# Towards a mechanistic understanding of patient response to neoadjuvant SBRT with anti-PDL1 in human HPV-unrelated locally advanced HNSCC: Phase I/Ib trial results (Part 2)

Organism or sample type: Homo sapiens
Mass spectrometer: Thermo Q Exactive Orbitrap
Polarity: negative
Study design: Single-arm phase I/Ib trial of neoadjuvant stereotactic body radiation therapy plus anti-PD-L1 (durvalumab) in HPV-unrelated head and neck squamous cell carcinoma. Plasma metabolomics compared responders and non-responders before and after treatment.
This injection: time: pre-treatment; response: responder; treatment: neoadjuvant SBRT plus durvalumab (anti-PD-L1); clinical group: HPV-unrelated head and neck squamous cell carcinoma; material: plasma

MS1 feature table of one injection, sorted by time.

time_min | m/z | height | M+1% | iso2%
0.72 | 578.931 | 7.9e4 | - | -
0.72 | 634.932 | 7.8e4 | - | -
0.72 | 794.952 | 7.7e4 | - | -
0.72 | 780.936 | 7.3e4 | - | -
0.72 | 836.998 | 7.0e4 | - | -
0.72 | 660.934 | 7.0e4 | - | -
0.72 | 306.961 | 6.7e4 | - | -
0.72 | 742.937 | 6.2e4 | - | -
0.72 | 85.039 | 6.2e4 | - | -
0.72 | 646.919 | 5.9e4 | - | -
0.72 | 783.025 | 5.8e4 | - | -
0.72 | 120.055 | 5.3e4 | - | -
0.72 | 620.916 | 5.3e4 | - | -
0.72 | 254.944 | 5.0e4 | - | -
0.72 | 876.953 | 5.0e4 | - | -
0.72 | 227.101 | 4.7e4 | - | -
0.72 | 564.915 | 4.7e4 | - | -
0.72 | 240.928 | 4.3e4 | - | -
0.72 | 538.912 | 4.2e4 | - | -
0.72 | 904.984 | 4.1e4 | - | -
0.72 | 716.935 | 4.0e4 | - | -
0.72 | 730.950 | 4.0e4 | - | -
0.72 | 716.996 | 4.0e4 | - | -
0.72 | 482.912 | 3.9e4 | - | -
0.72 | 124.000 | 3.8e4 | - | -
0.72 | 486.938 | 3.5e4 | - | -
0.72 | 714.905 | 3.0e4 | - | -
0.72 | 349.060 | 2.9e4 | - | -
0.72 | 364.961 | 2.8e4 | - | -
0.72 | 548.979 | 2.8e4 | - | -
0.74 | 616.929 | 1.1e5 | - | -
0.74 | 114.988 | 1.1e5 | - | -
0.74 | 698.932 | 7.5e4 | - | -
0.74 | 684.916 | 4.7e4 | - | -
0.74 | 79.029 | 2.5e4 | - | -
0.74 | 146.100 | 2.0e4 | - | -
0.76 | 466.938 | 2.0e5 | 10 | 9
0.76 | 534.926 | 1.0e5 | - | -
0.76 | 264.934 | 4.7e4 | - | -
0.76 | 480.991 | 4.5e4 | - | -
0.76 | 668.922 | 4.4e4 | - | -
0.76 | 546.963 | 3.8e4 | - | -
0.76 | 736.910 | 3.8e4 | - | -
0.76 | 284.990 | 3.5e4 | - | -
0.76 | 682.937 | 3.4e4 | - | -
0.76 | 478.975 | 3.3e4 | - | -
0.76 | 550.900 | 3.2e4 | - | -
0.76 | 399.954 | 3.1e4 | - | -
0.76 | 750.924 | 3.0e4 | - | -
0.76 | 400.909 | 2.8e4 | - | -
0.76 | 172.940 | 2.6e4 | - | -
0.76 | 696.953 | 2.4e4 | - | -
0.76 | 495.006 | 2.1e4 | - | -
0.76 | 628.965 | 2.1e4 | - | -
0.76 | 468.896 | 2.0e4 | - | -
0.76 | 618.888 | 2.0e4 | - | -
0.76 | 346.974 | 1.9e4 | - | -
0.76 | 427.019 | 1.7e4 | - | -
0.77 | 384.935 | 1.9e5 | - | -
0.77 | 384.972 | 1.8e5 | - | -
0.77 | 331.000 | 1.6e5 | - | -
0.77 | 181.009 | 1.6e5 | - | -
0.77 | 452.923 | 1.1e5 | - | -
0.77 | 518.931 | 1.0e5 | - | -
0.77 | 306.919 | 9.3e4 | - | -
0.77 | 128.958 | 9.0e4 | - | -
0.77 | 452.960 | 8.9e4 | - | -
0.77 | 532.946 | 8.2e4 | - | -
0.77 | 348.976 | 8.2e4 | - | -
0.77 | 586.918 | 8.0e4 | - | -
0.77 | 466.976 | 7.8e4 | - | -
0.77 | 263.012 | 7.5e4 | - | -
0.77 | 345.015 | 6.6e4 | - | -
0.77 | 413.003 | 6.5e4 | - | -
0.77 | 464.959 | 6.4e4 | - | -
0.77 | 600.934 | 6.2e4 | - | -
0.77 | 602.913 | 5.9e4 | - | -
0.77 | 332.922 | 5.9e4 | - | -
0.77 | 396.972 | 5.8e4 | - | -
0.77 | 654.906 | 5.1e4 | - | -
0.77 | 414.925 | 4.7e4 | - | -
0.77 | 708.877 | 4.6e4 | - | -
0.77 | 614.950 | 4.5e4 | - | -
0.77 | 520.910 | 4.3e4 | - | -
0.77 | 456.910 | 4.0e4 | - | -
0.77 | 722.894 | 4.0e4 | - | -
0.77 | 520.948 | 4.0e4 | - | -
0.77 | 374.906 | 3.6e4 | - | -
0.77 | 281.073 | 3.2e4 | - | -
0.77 | 308.916 | 3.2e4 | - | -
0.77 | 352.978 | 2.6e4 | - | -
0.77 | 332.959 | 2.6e4 | - | -
0.77 | 776.865 | 2.4e4 | - | -
0.77 | 548.920 | 2.3e4 | - | -
0.77 | 442.894 | 2.1e4 | - | -
0.77 | 360.973 | 2.1e4 | - | -
0.77 | 269.013 | 2.0e4 | - | -
0.77 | 267.057 | 2.0e4 | - | -
0.77 | 158.014 | 1.8e4 | - | -
0.77 | 370.957 | 2.3e5 | - | -
